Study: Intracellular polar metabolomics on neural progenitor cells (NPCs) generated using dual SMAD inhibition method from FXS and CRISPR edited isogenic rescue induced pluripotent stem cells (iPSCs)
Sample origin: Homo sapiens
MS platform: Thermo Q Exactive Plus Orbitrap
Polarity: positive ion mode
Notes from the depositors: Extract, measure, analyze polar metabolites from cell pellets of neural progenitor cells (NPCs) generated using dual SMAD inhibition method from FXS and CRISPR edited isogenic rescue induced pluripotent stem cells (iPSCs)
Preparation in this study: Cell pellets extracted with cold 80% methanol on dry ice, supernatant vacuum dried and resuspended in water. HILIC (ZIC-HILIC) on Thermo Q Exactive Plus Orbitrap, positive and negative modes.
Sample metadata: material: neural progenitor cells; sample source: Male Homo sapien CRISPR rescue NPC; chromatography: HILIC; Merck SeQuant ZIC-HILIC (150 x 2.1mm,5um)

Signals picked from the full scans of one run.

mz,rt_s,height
300.891,736,4.7e4
101.060,736,4.4e4
156.102,736,4.2e4
356.886,736,3.6e4
178.035,737,3.9e4
147.068,737,3.5e4
137.088,739,1.5e5
711.933,739,1.0e5
144.113,739,5.5e4
255.097,739,4.6e4
119.040,739,4.4e4
823.760,740,8.3e4
89.108,740,4.4e4
428.036,740,4.0e4
140.107,742,8.1e4
161.096,742,7.4e4
158.165,742,5.5e4
89.060,742,5.2e4
137.053,743,1.2e5
254.149,743,1.1e5
138.068,745,6.0e5
137.056,745,1.7e5
119.118,745,8.0e4
177.095,745,4.8e4
206.102,745,4.5e4
259.190,746,6.3e4
97.040,746,5.5e4
171.116,746,4.2e4
988.642,748,1.8e5
468.181,748,1.4e5
988.524,748,1.4e5
712.077,748,1.2e5
706.510,748,9.3e4
823.593,748,6.5e4
388.341,748,6.4e4
133.101,748,4.7e4
191.102,749,3.6e5
617.822,749,3.3e5
94.065,749,3.1e5
425.139,749,1.5e5
